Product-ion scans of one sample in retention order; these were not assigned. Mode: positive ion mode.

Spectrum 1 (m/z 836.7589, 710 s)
184.0737 / 20.3;
239.2390 / 1.1;
536.4804 / 0.8;
537.4877 / 21.2;
538.4933 / 1.4;
539.4940 / 2.0;
549.4875 / 6.4;
551.5024 / 3.2;
562.4906 / 0.8;
563.5034 / 33.6;
565.5175 / 2.4;
576.5059 / 2.2;
577.5158 / 24.5;
591.5344 / 5.0;
777.5961 / 1.9;
819.0331 / 1.5;
836.7666 / 100.0

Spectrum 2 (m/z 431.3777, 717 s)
116.9688 / 23.8;
134.9790 / 4.3;
195.0362 / 72.8;
237.0831 / 100.0;
431.3792 / 10.9

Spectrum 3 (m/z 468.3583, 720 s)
116.9680 / 1.2;
123.1320 / 0.9;
159.0436 / 3.5;
188.0444 / 4.4;
189.0519 / 3.3;
190.0601 / 1.2;
191.0539 / 2.3;
195.0389 / 2.7;
202.0600 / 17.2;
217.0203 / 2.1;
232.1500 / 1.7;
244.1050 / 1.3;
257.1102 / 2.7;
274.1348 / 3.2;
274.1862 / 0.9;
327.2049 / 2.0;
385.9821 / 2.7;
407.9918 / 3.9;
425.3378 / 19.8;
453.3282 / 1.8;
453.3417 / 1.2;
468.3577 / 100.0

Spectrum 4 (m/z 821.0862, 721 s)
217.0188 / 5.2;
239.0004 / 33.8;
263.2374 / 3.4;
393.0377 / 50.4;
433.0283 / 55.7;
450.9782 / 10.4;
519.4393 / 4.7;
521.4557 / 43.6;
523.4724 / 77.1;
540.8903 / 4.4;
547.4719 / 99.4;
549.4883 / 30.6;
575.5038 / 100.0;
577.5167 / 10.5;
584.9490 / 3.2;
603.5327 / 17.3;
609.0489 / 54.2;
626.9966 / 75.2;
627.0538 / 33.1;
803.0714 / 44.6;
803.7156 / 4.3;
821.0910 / 12.1

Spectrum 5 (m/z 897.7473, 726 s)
337.2735 / 2.6;
575.5035 / 6.9;
576.5052 / 11.3;
597.4861 / 3.0;
598.4906 / 6.8;
599.5020 / 49.7;
600.5059 / 100.0;
601.5216 / 3.5;
602.5228 / 7.8;
624.5039 / 4.1;
862.7339 / 4.1;
880.7465 / 48.1

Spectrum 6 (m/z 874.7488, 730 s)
263.2370 / 3.1;
575.5031 / 97.8;
576.5059 / 6.0;
577.5179 / 87.0;
600.5070 / 3.2;
601.5185 / 100.0;
603.5327 / 9.6;
839.7460 / 2.1;
857.7570 / 15.2;
872.0114 / 2.8

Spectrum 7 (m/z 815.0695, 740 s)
232.9850 / 2.6;
324.9073 / 5.2;
427.0117 / 56.4;
445.0213 / 5.1;
603.0291 / 100.0;
621.0390 / 95.6;
797.0569 / 68.2;
815.0696 / 49.1

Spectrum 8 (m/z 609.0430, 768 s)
217.0180 / 11.9;
393.0359 / 100.0;
609.0474 / 17.1

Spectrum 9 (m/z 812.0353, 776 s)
441.9864 / 11.9;
515.9017 / 4.2;
575.9557 / 4.0;
618.0037 / 100.0;
618.1804 / 3.8;
812.0333 / 26.3

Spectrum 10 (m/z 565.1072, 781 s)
116.9688 / 3.2;
195.0363 / 26.6;
268.9506 / 3.4;
310.9967 / 5.6;
329.0081 / 14.6;
353.0440 / 3.0;
371.0550 / 100.0

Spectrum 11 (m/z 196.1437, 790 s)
88.9389 / 15.4;
89.9423 / 3.1;
92.9331 / 3.4;
112.0512 / 2.4;
113.9517 / 6.3;
114.9533 / 7.0;
115.9572 / 5.4;
116.9688 / 100.0;
117.9721 / 97.3;
134.9796 / 6.4;
135.9833 / 5.8;
152.9892 / 2.8;
153.9920 / 2.6;
154.0975 / 3.3;
154.9770 / 6.6;
196.1443 / 2.5

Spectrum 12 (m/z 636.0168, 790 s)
339.8813 / 25.4;
371.8789 / 10.3;
441.9887 / 93.0;
515.8923 / 13.9;
531.8339 / 14.1;
531.8787 / 30.0;
534.7226 / 3.5;
534.8139 / 3.5;
575.8168 / 11.5;
576.0351 / 5.5;
617.8237 / 5.7;
617.8955 / 3.8;
618.0030 / 100.0;
636.0127 / 15.5

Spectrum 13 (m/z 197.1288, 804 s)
88.9377 / 10.7;
89.9423 / 6.3;
95.0599 / 5.2;
113.0365 / 43.4;
113.0734 / 3.7;
114.9543 / 12.5;
115.9565 / 2.6;
116.9694 / 100.0;
117.9722 / 26.2;
118.9763 / 9.2;
135.9819 / 3.4;
136.9862 / 5.3;
138.0338 / 3.1;
151.0763 / 4.6;
152.9248 / 3.3;
154.9960 / 5.6;
155.0454 / 10.9;
155.0811 / 32.3;
155.0932 / 6.3;
155.1168 / 4.0;
155.9802 / 6.0;
197.1306 / 55.0

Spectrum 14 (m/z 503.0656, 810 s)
59.0640 / 18.6;
116.9689 / 24.1;
134.9782 / 3.3;
152.9887 / 3.2;
195.0356 / 100.0;
253.0888 / 18.1;
309.0418 / 30.7;
445.0186 / 2.8;
476.0549 / 10.5;
503.0676 / 41.6

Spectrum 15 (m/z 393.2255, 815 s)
71.0878 / 3.3;
113.1317 / 2.6;
115.0787 / 5.7;
116.9683 / 10.3;
149.0234 / 100.0;
167.0334 / 8.0;
195.0357 / 33.2;
196.0399 / 3.2;
199.1418 / 4.0;
217.0177 / 4.7;
232.9829 / 5.4;
261.1482 / 2.3;
279.1576 / 2.1;
310.1730 / 3.1;
333.0097 / 5.8;
374.9439 / 3.4;
374.9890 / 2.7;
376.2582 / 9.2

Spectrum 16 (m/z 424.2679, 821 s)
59.0665 / 2.0;
116.9683 / 19.9;
127.0877 / 11.8;
149.0232 / 35.2;
195.0358 / 87.9;
232.9812 / 4.0;
261.1476 / 8.5;
424.2672 / 100.0

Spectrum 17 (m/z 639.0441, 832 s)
116.9687 / 10.6;
195.0361 / 100.0;
371.0555 / 16.0;
389.0631 / 14.5;
418.0034 / 2.3;
445.0137 / 7.2;
612.0353 / 3.7;
639.0405 / 28.7

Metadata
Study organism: Homo sapiens/Rattus norvegicus
Method: QTOF positive mode
Data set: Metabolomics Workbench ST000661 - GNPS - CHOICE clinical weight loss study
